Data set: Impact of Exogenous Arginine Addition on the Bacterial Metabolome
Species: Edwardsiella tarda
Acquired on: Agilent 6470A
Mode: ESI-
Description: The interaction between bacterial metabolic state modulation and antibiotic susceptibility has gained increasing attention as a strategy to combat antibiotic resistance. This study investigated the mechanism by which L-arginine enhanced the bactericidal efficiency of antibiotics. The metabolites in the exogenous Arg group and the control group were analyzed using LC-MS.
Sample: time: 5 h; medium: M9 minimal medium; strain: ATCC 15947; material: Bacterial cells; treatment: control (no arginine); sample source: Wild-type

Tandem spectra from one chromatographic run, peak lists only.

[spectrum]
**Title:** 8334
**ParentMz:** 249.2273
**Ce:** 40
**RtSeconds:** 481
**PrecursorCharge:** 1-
n	m/z (Th)	int
1	79.956	999
2	80.964	32
3	112.984	174

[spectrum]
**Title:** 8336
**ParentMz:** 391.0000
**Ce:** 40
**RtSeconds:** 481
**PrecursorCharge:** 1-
n	m/z (Th)	int
1	112.039	329
2	118.836	331
3	122.838	335
4	183.104	349
5	190.995	335
6	219.012	389
7	219.062	796
8	219.101	402
9	224.779	561
10	266.988	999
11	350.988	846

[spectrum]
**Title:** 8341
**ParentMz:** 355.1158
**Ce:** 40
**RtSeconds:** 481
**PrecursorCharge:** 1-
n	m/z (Th)	int
1	65.905	71
2	125.096	999
3	137.163	80
4	187.097	994
5	210.998	100
6	220.999	302
7	251.012	101
8	294.980	101
9	314.988	233
10	334.989	129
11	355.117	803

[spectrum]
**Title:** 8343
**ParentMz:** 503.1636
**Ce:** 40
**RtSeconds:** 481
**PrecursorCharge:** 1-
n	m/z (Th)	int
1	53.074	99
2	78.958	168
3	110.984	116
4	167.010	121
5	199.151	124
6	199.170	912
7	219.259	769
8	267.233	999
9	342.205	96
10	367.188	413
11	435.174	294
12	435.251	510
13	499.926	92

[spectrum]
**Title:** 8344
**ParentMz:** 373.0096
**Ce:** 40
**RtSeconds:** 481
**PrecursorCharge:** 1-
n	m/z (Th)	int
1	146.960	388
2	174.955	443
3	216.990	160
4	218.266	999
5	225.115	173
6	228.989	339
7	248.996	278
8	292.984	180
9	304.913	287
10	312.991	235
11	332.986	150
12	352.988	296

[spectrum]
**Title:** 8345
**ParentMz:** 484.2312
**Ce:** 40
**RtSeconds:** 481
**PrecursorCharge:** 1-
n	m/z (Th)	int
1	73.796	58
2	78.958	999
3	114.311	59
4	116.949	58
5	148.384	49
6	160.794	54
7	219.726	372
8	303.448	72
9	484.230	371

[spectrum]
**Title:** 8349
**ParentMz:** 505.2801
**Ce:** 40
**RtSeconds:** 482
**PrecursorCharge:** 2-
n	m/z (Th)	int
1	78.958	340
2	80.953	120
3	85.096	104
4	146.961	116
5	152.994	526
6	155.315	120
7	164.926	363
8	218.252	999
9	229.422	108
10	232.914	169
11	253.217	675
12	267.233	880
13	340.984	212
14	441.145	115
15	505.283	421
16	534.464	120
17	635.926	122
18	655.676	118
19	757.345	128

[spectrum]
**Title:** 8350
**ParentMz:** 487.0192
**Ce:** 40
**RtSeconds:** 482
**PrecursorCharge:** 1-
n	m/z (Th)	int
1	56.901	644
2	143.953	558
3	151.178	575
4	152.995	580
5	227.200	999
6	258.002	510
7	266.853	482
8	271.322	478
9	394.783	548
10	428.304	642

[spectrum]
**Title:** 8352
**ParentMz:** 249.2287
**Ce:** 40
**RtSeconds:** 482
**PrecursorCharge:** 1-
n	m/z (Th)	int
1	79.956	999
2	80.964	29
3	112.984	221

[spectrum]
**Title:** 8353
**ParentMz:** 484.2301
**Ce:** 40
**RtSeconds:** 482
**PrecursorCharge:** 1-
n	m/z (Th)	int
1	78.958	999
2	96.968	65
3	212.975	56
4	227.201	84
5	484.232	534

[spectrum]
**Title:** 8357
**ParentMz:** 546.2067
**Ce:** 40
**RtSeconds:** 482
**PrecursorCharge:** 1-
n	m/z (Th)	int
1	78.958	193
2	204.001	169
3	206.897	247
4	213.185	999
5	276.127	138
6	323.051	155
7	410.233	638
8	444.968	165
9	478.213	192
10	504.537	170

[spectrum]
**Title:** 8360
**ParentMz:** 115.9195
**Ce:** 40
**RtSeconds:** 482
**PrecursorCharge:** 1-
n	m/z (Th)	int
1	99.925	298
2	100.925	7
3	115.920	999

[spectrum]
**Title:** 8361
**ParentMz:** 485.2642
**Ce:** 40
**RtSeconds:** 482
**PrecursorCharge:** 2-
n	m/z (Th)	int
1	78.958	752
2	99.599	108
3	103.633	108
4	112.769	96
5	120.347	97
6	140.672	94
7	152.995	656
8	218.219	98
9	218.269	214
10	221.225	352
11	221.246	112
12	227.201	999
13	252.560	113
14	252.990	119
15	253.217	813
16	404.551	105
17	456.227	111
18	465.005	136
19	650.035	109
20	717.314	146

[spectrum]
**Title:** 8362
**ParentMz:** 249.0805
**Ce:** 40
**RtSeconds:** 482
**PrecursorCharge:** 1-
n	m/z (Th)	int
1	79.956	999
2	80.964	33
3	112.984	275

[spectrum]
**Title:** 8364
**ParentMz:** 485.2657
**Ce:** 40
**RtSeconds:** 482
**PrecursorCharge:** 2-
n	m/z (Th)	int
1	78.958	821
2	102.678	102
3	150.457	107
4	152.995	629
5	221.765	436
6	221.787	130
7	227.201	999
8	253.216	818
9	254.222	121
10	338.979	116
11	434.992	124
12	464.998	170
13	485.263	424
14	617.140	135
15	717.313	194

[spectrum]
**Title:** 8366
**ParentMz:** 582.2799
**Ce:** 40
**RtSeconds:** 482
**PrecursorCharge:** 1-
n	m/z (Th)	int
1	74.996	55
2	78.958	389
3	108.107	54
4	118.966	55
5	146.960	411
6	152.995	999
7	162.826	53
8	174.955	912
9	200.065	78
10	219.093	225
11	219.121	207
12	242.943	441
13	310.931	266
14	381.205	272
15	404.867	55
16	465.185	65
17	494.790	75
18	527.103	74
19	582.283	172

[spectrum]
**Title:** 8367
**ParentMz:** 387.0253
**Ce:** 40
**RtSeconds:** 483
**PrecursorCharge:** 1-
n	m/z (Th)	int
1	73.046	269
2	112.984	999
3	136.893	364
4	214.992	388
5	222.998	385
6	251.148	362
7	326.987	492
8	346.991	380

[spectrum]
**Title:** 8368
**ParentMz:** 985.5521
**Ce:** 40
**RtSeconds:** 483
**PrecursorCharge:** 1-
n	m/z (Th)	int
1	78.958	918
2	96.968	71
3	152.995	999
4	204.908	71
5	227.201	330
6	267.234	220
7	520.272	222
8	560.301	170
9	985.548	310

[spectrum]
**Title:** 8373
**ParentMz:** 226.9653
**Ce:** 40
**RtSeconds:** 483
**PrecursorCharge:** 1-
n	m/z (Th)	int
1	70.998	61
2	86.993	106
3	92.994	62
4	102.987	102
5	114.988	169
6	114.995	24
7	130.982	753
8	131.983	35
9	142.991	94
10	158.977	999
11	159.979	28
12	162.998	87
13	178.992	58
14	186.999	45
15	191.129	27
16	206.986	52
17	207.006	31
18	218.069	110
19	218.096	164

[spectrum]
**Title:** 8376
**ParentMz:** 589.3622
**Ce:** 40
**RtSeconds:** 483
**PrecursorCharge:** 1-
n	m/z (Th)	int
1	78.958	215
2	95.933	26
3	112.984	999
4	152.995	146
5	180.972	171
6	218.100	142
7	218.127	37
8	225.185	114
9	227.200	33
10	228.205	49
11	229.207	36
12	248.960	455
13	249.153	95
14	265.130	87
15	267.233	463
16	316.947	265
17	317.140	61
18	453.227	91
19	454.068	21
20	589.364	264

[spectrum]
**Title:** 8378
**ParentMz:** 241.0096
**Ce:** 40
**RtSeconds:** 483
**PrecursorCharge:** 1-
n	m/z (Th)	int
1	104.953	999
2	110.974	725
3	130.991	166
4	137.001	244
5	154.992	455
6	219.960	829
7	220.984	491
8	241.012	428

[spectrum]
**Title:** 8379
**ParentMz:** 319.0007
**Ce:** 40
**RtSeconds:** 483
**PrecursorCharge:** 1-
n	m/z (Th)	int
1	81.952	284
2	92.994	128
3	112.984	594
4	114.988	378
5	151.934	110
6	154.992	107
7	166.992	125
8	194.987	182
9	196.919	110
10	214.992	202
11	234.999	105
12	249.152	169
13	250.155	243
14	251.149	999
15	278.987	346
16	298.992	500

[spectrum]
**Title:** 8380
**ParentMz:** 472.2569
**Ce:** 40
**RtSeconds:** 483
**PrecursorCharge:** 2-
n	m/z (Th)	int
1	66.859	89
2	73.218	89
3	78.958	155
4	91.169	98
5	96.494	88
6	99.112	92
7	152.995	340
8	214.404	106
9	216.623	105
10	218.324	200
11	218.363	320
12	222.185	95
13	223.388	107
14	224.785	187
15	227.201	999
16	238.187	106
17	280.563	118
18	349.885	121
19	371.057	106
20	472.264	276
21	771.539	124

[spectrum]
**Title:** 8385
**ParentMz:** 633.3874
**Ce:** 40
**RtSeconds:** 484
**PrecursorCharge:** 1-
n	m/z (Th)	int
1	78.958	304
2	152.994	209
3	175.845	78
4	222.966	214
5	267.232	999
6	277.194	97
7	386.740	85
8	582.493	78
9	601.359	120
10	633.387	517

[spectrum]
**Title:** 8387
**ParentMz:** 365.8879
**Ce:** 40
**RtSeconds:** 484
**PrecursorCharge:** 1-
n	m/z (Th)	int
1	69.099	33
2	71.919	34
3	72.045	32
4	78.958	76
5	87.924	48
6	103.920	61
7	108.927	32
8	110.984	66
9	167.011	106
10	179.936	50
11	183.011	122
12	199.149	40
13	199.170	999
14	297.153	281
15	298.157	64
16	324.995	39
17	346.074	35

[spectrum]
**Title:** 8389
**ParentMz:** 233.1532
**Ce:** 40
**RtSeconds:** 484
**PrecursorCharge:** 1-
n	m/z (Th)	int
1	63.961	309
2	79.001	51
3	116.995	108
4	136.931	175
5	164.926	306
6	166.991	65
7	204.988	57
8	212.996	71
9	233.154	999

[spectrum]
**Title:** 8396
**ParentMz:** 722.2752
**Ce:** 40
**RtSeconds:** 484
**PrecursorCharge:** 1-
n	m/z (Th)	int
1	78.958	947
2	96.968	122
3	146.074	103
4	152.995	999
5	192.987	270
6	218.861	844
7	227.201	416
8	268.059	175
9	272.033	138
10	290.041	140
11	331.187	114
12	372.280	110
13	411.874	97
14	500.245	131
15	518.250	270

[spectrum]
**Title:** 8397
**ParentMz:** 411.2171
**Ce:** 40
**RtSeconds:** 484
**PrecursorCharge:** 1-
n	m/z (Th)	int
1	59.013	325
2	78.958	311
3	96.940	134
4	138.910	246
5	140.012	136
6	156.920	170
7	167.010	157
8	193.163	138
9	206.897	577
10	213.185	642
11	214.189	999
12	218.215	982
13	218.241	288
14	238.181	138
15	243.197	430
16	274.885	492
17	350.995	178
18	375.079	128

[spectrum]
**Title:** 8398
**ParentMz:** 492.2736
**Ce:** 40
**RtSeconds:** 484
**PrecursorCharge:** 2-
n	m/z (Th)	int
1	75.247	132
2	78.958	311
3	95.820	128
4	144.461	140
5	152.995	482
6	198.633	115
7	210.160	121
8	218.656	796
9	218.682	212
10	227.201	999
11	232.413	114
12	253.220	146
13	266.393	129
14	267.232	701
15	295.265	215
16	424.249	269
17	443.375	118
18	492.279	373

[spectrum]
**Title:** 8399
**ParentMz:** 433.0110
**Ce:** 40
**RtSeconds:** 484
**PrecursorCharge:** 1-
n	m/z (Th)	int
1	87.084	240
2	115.098	176
3	183.011	211
4	219.134	507
5	219.160	999
6	221.833	204
7	257.773	221
8	282.262	208
9	297.152	277
10	352.986	277

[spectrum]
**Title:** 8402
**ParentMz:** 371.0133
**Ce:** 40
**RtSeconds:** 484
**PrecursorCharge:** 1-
n	m/z (Th)	int
1	102.931	607
2	166.923	827
3	176.054	554
4	178.992	831
5	200.784	584
6	219.264	999
7	224.790	872
8	350.988	839

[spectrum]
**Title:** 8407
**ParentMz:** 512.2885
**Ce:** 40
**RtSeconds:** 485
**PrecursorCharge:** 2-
n	m/z (Th)	int
1	78.958	161
2	79.088	27
3	102.955	29
4	105.228	24
5	152.995	418
6	163.115	24
7	186.218	24
8	196.037	36
9	218.990	143
10	219.015	62
11	250.792	24
12	253.217	57
13	267.233	999
14	268.236	81
15	464.280	39
16	512.288	527
17	560.303	34
18	757.345	94

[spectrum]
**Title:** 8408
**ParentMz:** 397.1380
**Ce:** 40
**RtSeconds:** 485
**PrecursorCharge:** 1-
n	m/z (Th)	int
1	59.019	16
2	62.946	18
3	78.958	38
4	90.093	18
5	90.932	110
6	102.932	30
7	115.919	42
8	130.943	17
9	146.922	53
10	167.087	245
11	192.929	89
12	218.148	207
13	229.042	28
14	248.902	20
15	353.037	28
16	356.987	33
17	376.983	37
18	381.107	109
19	389.383	22
20	397.138	999

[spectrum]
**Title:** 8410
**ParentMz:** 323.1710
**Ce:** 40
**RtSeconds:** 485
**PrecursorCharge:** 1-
n	m/z (Th)	int
1	94.916	200
2	96.959	738
3	124.089	193
4	137.002	188
5	178.992	503
6	198.999	412
7	214.992	286
8	216.989	324
9	219.004	271
10	233.104	362
11	234.999	239
12	242.988	279
13	262.996	239
14	265.148	999
15	277.167	519
16	282.980	265
17	302.988	755

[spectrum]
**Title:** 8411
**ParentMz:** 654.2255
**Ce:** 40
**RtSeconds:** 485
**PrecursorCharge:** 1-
n	m/z (Th)	int
1	78.958	999
2	96.969	119
3	112.984	57
4	152.995	918
5	192.987	364
6	196.038	134
7	208.037	123
8	219.127	197
9	227.201	351
10	248.030	73
11	268.059	74
12	272.031	118
13	290.042	212
14	294.036	43
15	308.051	43
16	403.182	37
17	458.229	164
18	500.239	233
19	518.161	39
20	518.249	625
21	519.255	37
22	586.300	58

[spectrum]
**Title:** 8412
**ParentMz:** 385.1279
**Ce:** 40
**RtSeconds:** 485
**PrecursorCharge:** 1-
n	m/z (Th)	int
1	112.984	999
2	180.972	136
3	248.960	120
4	249.152	53
5	317.140	26

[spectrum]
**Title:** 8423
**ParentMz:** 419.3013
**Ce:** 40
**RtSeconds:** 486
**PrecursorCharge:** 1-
n	m/z (Th)	int
1	95.899	128
2	100.933	172
3	115.919	587
4	130.943	327
5	133.898	150
6	218.811	178
7	218.836	999
8	265.147	181
9	378.984	156

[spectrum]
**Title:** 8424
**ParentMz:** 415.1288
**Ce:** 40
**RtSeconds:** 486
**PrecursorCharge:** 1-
n	m/z (Th)	int
1	56.934	48
2	75.081	51
3	167.087	77
4	185.078	465
5	218.816	146
6	224.772	57
7	224.794	82
8	399.099	66
9	415.129	999

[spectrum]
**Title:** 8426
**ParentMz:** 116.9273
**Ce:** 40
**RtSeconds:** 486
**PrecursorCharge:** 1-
n	m/z (Th)	int
1	99.925	170
2	100.925	28
3	116.928	999

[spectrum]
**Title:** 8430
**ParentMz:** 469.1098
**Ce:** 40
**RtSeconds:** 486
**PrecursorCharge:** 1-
n	m/z (Th)	int
1	78.958	57
2	96.959	550
3	112.985	168
4	220.845	332
5	242.742	58
6	265.148	999
7	333.136	168

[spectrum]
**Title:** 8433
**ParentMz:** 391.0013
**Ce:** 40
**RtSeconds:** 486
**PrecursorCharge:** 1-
n	m/z (Th)	int
1	216.989	674
2	266.987	999
3	302.985	939
4	330.984	827
5	370.994	949

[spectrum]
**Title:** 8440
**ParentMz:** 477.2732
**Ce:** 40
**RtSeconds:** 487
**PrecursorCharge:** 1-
n	m/z (Th)	int
1	51.959	23
2	61.966	26
3	78.958	73
4	88.959	24
5	94.070	23
6	227.175	43
7	227.201	999
8	228.204	29
9	326.984	24
10	370.408	32
11	431.161	29
12	477.273	231

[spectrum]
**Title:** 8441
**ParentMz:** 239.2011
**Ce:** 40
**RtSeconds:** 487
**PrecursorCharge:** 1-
n	m/z (Th)	int
1	51.041	42
2	91.021	59
3	102.956	999
4	112.984	62
5	178.992	60
6	183.912	41
7	190.992	78
8	199.000	62
9	218.987	87
10	223.028	332
11	239.201	440

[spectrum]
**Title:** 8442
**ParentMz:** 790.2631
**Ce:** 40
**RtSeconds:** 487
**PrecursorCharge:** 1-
n	m/z (Th)	int
1	78.958	675
2	86.001	148
3	87.967	164
4	112.984	298
5	152.995	999
6	182.226	155
7	192.987	205
8	208.037	261
9	227.201	310
10	394.480	166
11	404.438	158
12	561.730	172
13	665.479	170

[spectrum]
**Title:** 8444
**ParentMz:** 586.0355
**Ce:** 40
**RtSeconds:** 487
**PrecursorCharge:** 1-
n	m/z (Th)	int
1	78.958	138
2	122.000	60
3	140.011	25
4	152.995	214
5	196.037	87
6	214.048	26
7	227.201	999
8	268.059	52
9	424.247	291

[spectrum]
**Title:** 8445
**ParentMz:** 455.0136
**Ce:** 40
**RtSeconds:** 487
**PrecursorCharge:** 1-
n	m/z (Th)	int
1	78.958	542
2	112.984	516
3	152.994	377
4	225.185	786
5	226.189	999

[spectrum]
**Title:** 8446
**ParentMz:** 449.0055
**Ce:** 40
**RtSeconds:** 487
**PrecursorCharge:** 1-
n	m/z (Th)	int
1	70.086	158
2	78.958	359
3	91.071	137
4	152.995	194
5	224.775	240
6	224.797	234
7	251.201	999
8	252.207	369
9	265.705	161
10	281.213	444
11	281.249	351
12	348.990	168
13	388.987	163

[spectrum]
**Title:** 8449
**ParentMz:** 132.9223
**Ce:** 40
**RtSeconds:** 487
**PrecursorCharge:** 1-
n	m/z (Th)	int
1	100.932	54
2	115.920	999
3	116.919	115
4	117.917	56
5	132.922	103

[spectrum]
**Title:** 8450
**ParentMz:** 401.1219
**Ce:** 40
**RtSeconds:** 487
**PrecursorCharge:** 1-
n	m/z (Th)	int
1	96.055	27
2	96.959	401
3	112.984	43
4	218.937	44
5	218.985	36
6	220.870	75
7	220.894	73
8	228.990	29
9	265.148	999
10	290.985	28
11	300.990	36
12	320.995	32
13	333.135	166
14	340.984	58
15	345.383	31
16	397.018	31

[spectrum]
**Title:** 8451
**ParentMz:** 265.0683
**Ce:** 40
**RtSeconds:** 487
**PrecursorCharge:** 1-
n	m/z (Th)	int
1	96.959	999

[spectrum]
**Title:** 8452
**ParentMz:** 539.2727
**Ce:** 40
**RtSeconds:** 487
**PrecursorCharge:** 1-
n	m/z (Th)	int
1	60.045	49
2	78.958	100
3	115.919	158
4	130.943	133
5	152.994	111
6	198.930	111
7	213.982	51
8	221.201	278
9	227.201	999
10	424.253	57
11	477.272	184

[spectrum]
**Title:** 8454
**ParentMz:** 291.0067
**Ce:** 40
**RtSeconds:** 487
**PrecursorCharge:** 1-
n	m/z (Th)	int
1	83.969	171
2	97.944	168
3	112.985	489
4	166.991	297
5	186.998	591
6	202.993	195
7	204.989	274
8	207.004	307
9	217.951	999
10	217.977	721
11	222.998	171
12	230.988	194
13	250.992	357
14	253.050	160
15	271.001	241

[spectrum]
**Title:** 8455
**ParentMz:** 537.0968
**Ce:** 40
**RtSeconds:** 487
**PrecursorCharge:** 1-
n	m/z (Th)	int
1	78.958	255
2	96.959	571
3	112.984	180
4	152.995	682
5	218.208	146
6	218.234	574
7	227.201	761
8	265.148	999
9	281.732	69
10	333.136	347
11	497.008	78

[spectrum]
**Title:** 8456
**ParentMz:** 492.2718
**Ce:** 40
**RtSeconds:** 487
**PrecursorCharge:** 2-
n	m/z (Th)	int
1	78.958	58
2	117.750	26
3	125.283	30
4	152.995	128
5	168.225	29
6	227.201	999
7	253.219	37
8	267.233	165
9	295.263	54
10	424.247	440
11	492.276	80
12	695.012	45
13	696.536	35

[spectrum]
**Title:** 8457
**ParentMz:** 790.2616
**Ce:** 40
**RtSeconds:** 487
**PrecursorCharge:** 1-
n	m/z (Th)	int
1	78.958	994
2	96.968	248
3	112.984	608
4	152.995	999
5	192.989	245
6	206.252	223
7	227.201	567
8	290.041	280
9	310.949	206
10	346.651	240
11	431.182	388
12	565.012	264

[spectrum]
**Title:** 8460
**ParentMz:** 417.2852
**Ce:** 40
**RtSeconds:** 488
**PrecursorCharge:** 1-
n	m/z (Th)	int
1	217.990	732
2	218.017	999
3	248.996	212
4	343.020	176
5	356.988	236
6	376.987	267
7	396.997	171

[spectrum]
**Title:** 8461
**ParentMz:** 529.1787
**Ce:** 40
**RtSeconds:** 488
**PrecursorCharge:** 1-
n	m/z (Th)	int
1	59.980	43
2	78.958	57
3	83.080	50
4	218.230	423
5	225.185	999
6	253.838	46
7	393.205	525
8	461.189	230

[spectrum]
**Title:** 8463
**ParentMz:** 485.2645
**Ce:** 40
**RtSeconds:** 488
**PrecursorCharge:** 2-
n	m/z (Th)	int
1	69.139	88
2	69.781	86
3	78.958	425
4	152.995	538
5	219.723	543
6	227.201	999
7	228.205	185
8	253.217	689
9	262.003	78
10	273.684	84
11	316.980	77
12	340.986	90
13	451.687	83
14	485.263	283
15	892.620	88
16	938.937	89

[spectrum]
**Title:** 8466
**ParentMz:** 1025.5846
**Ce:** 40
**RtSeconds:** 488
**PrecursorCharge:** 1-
n	m/z (Th)	int
1	72.964	24
2	78.958	672
3	96.968	64
4	105.112	23
5	140.884	23
6	152.995	999
7	165.061	27
8	172.183	24
9	266.989	28
10	267.233	420
11	353.112	28
12	449.753	32
13	458.825	28
14	560.299	268
15	603.333	38
16	609.433	25
17	617.867	31
18	710.681	36
19	719.775	28
20	989.183	37
21	1025.583	260

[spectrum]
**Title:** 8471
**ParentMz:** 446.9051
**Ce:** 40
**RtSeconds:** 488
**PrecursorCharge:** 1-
n	m/z (Th)	int
1	59.011	23
2	78.958	72
3	110.944	29
4	118.965	40
5	130.965	27
6	146.960	471
7	152.995	80
8	174.955	999
9	194.811	23
10	242.943	375
11	310.930	68
12	341.259	28
13	379.189	48

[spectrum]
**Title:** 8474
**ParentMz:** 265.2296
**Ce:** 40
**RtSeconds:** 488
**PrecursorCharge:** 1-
n	m/z (Th)	int
1	96.959	999

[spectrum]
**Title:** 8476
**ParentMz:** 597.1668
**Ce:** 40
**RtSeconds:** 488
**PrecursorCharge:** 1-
n	m/z (Th)	int
1	78.958	97
2	112.984	122
3	152.995	65
4	167.011	50
5	200.154	47
6	221.093	44
7	225.160	54
8	225.185	999
9	225.209	84
10	237.017	42
11	244.102	42
12	393.204	430
13	461.192	285

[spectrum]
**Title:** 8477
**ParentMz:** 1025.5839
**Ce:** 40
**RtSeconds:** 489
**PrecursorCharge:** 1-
n	m/z (Th)	int
1	78.958	781
2	96.968	58
3	150.979	32
4	152.995	999
5	228.782	32
6	253.218	37
7	267.233	457
8	560.301	287
9	993.556	39
10	1025.591	314
